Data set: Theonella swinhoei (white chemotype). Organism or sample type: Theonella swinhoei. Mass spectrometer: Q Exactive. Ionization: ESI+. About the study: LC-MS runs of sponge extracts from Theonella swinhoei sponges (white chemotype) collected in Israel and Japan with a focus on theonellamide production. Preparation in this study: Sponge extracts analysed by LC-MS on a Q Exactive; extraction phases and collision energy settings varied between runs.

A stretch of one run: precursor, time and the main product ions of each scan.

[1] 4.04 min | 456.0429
222.9901:49 226.9845:17 227.9925:18 237.0054:59 252.9998:18 254.0081:100 280.0104:22 281.0550:20 284.9894:20 296.9895:15 309.0513:15 324.0739:15 340.0320:21 368.0627:41

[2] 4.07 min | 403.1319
70.0657:1 200.0531:1 244.0791:1 287.1214:1 299.1216:1 301.1367:1 313.1361:1 345.1261:12 346.1291:2 359.1409:2 403.1315:100

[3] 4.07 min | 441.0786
80.9484:3 123.9819:12 138.0379:3 178.0286:4 213.0433:3 251.0813:5 312.2380:3 351.0836:19 388.4626:3 441.0790:100

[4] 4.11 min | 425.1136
71.9271:3 80.9483:12 90.8889:3 222.0341:3 269.1024:3 318.2737:3 335.1182:11 342.1188:3 367.1071:7 370.8289:3 425.1130:100

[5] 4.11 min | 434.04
72.0814:15 187.0526:27 205.0394:25 206.0469:12 207.0190:9 230.0709:8 231.0185:8 248.0813:45 249.0289:31 258.1019:24 274.0602:8 287.0676:9 302.0919:100 303.0946:18

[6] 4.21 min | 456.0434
80.9485:9 222.9899:50 226.0135:9 226.9863:10 227.9931:15 237.0051:58 253.0017:11 254.0079:100 280.0125:28 284.9892:9 309.0493:12 313.0237:9 340.0382:9 368.0645:64

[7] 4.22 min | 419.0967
68.0545:3 80.9486:13 419.0973:100

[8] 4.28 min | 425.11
80.9483:21 90.0303:5 92.0994:9 120.1314:6 335.1190:7 425.1133:100

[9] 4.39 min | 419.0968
63.9391:4 78.0532:4 80.9483:11 87.0306:5 419.0961:100

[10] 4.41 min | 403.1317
80.9483:1 92.1000:1 200.0531:1 299.1196:1 301.1349:1 313.1370:1 345.1262:12 346.1306:1 359.1412:2 403.1315:100

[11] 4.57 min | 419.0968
60.6666:5 63.1780:5 63.5908:6 80.9482:13 180.4756:7 197.3547:6 250.5377:7 399.6917:6 419.0969:100

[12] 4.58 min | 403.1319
57.0455:1 80.9483:1 92.0995:1 97.9109:1 109.1045:1 109.9206:1 200.0511:1 203.7997:1 229.0163:1 244.0262:1 301.1352:1 345.1258:11 346.1291:1 403.1317:100

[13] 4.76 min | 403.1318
80.9482:1 92.0389:1 185.0542:1 345.1265:12 387.9115:1 403.1315:100

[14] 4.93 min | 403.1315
60.0465:1 80.9483:2 92.1063:2 148.0513:1 212.1797:1 251.0798:1 257.2747:1 301.1356:1 307.1466:1 325.2913:1 345.1261:11 403.1314:100

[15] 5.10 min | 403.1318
80.9483:2 82.0180:1 189.0492:1 345.1256:10 403.1315:100

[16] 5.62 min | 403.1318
61.9374:2 80.9484:3 109.0831:2 345.1255:11 403.1313:100

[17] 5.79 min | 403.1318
50.0164:2 52.9821:2 59.0835:2 80.9484:4 92.1001:4 200.0516:3 201.9422:2 263.8671:3 345.1278:11 359.1420:2 403.1316:100

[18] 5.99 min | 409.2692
66.9557:5 80.9485:13 82.9456:8 92.1068:13 235.1445:22 395.3773:7 409.2694:100

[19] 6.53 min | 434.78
72.0813:26 80.9483:9 158.9976:7 187.0531:27 202.1076:8 205.0386:18 206.0465:6 207.0185:8 248.0582:7 248.0811:51 249.0289:11 258.1023:18 302.0922:100 303.0928:12

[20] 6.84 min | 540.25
130.1338:5 255.7737:9 279.1331:100 294.1836:8 417.1165:8 450.3582:10

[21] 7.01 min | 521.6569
123.1166:19 184.0732:16 202.1072:25 216.1232:100 250.1527:11 291.1932:23 332.8755:11 352.3132:10 359.2673:12 391.7426:55 392.2457:22 450.2827:51 450.9549:15 485.2870:22

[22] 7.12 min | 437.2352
80.9482:31 101.0803:5 202.1054:8 273.1719:6 376.1516:8 393.4480:7 416.3593:8 437.2353:100

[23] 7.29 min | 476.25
70.0659:2 80.9482:3 87.0447:2 89.0602:100 90.0638:2 92.1073:3 131.0701:3 133.0858:98 134.0892:6 138.0546:3 177.1118:38 221.1378:6 263.1392:7 459.2813:16

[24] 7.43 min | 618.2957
129.1021:57 136.0753:11 153.0302:5 193.0964:54 221.0910:49 278.1126:100 279.1151:13 322.7339:6 331.1750:12 332.6620:7 341.6907:6 349.1848:34 430.2054:13 430.7091:7

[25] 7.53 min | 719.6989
155.0819:21 200.1022:93 217.1323:22 243.1078:40 271.1756:26 297.1193:23 297.1552:16 299.1711:18 314.1461:27 687.3515:49 687.8573:22 715.3641:100 715.8649:65 716.3676:61

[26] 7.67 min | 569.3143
64.9060:5 80.9484:10 92.1066:12 96.0094:5 102.1420:5 122.8576:6 261.0828:5 314.3625:5 569.3126:100

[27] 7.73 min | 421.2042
55.9790:4 74.9811:5 78.9576:4 80.9482:20 82.9453:7 92.1063:11 204.0906:5 421.2046:100

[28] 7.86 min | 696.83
131.0708:7 133.0858:100 134.0889:4 169.0961:3 177.1123:46 297.1566:4 385.1451:4 501.8335:4 525.2148:4 584.8837:4 619.0748:4 623.3245:5

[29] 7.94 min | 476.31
80.9483:40 89.0601:82 133.0859:100 239.0287:21 332.3746:25

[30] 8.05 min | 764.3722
70.0657:5 134.0802:3 269.1612:6 304.1260:3 384.9937:3 603.1703:3 605.0785:3 714.3331:5 715.3234:5 727.7592:3 732.3433:100 733.3503:42 756.4935:3 764.3710:55
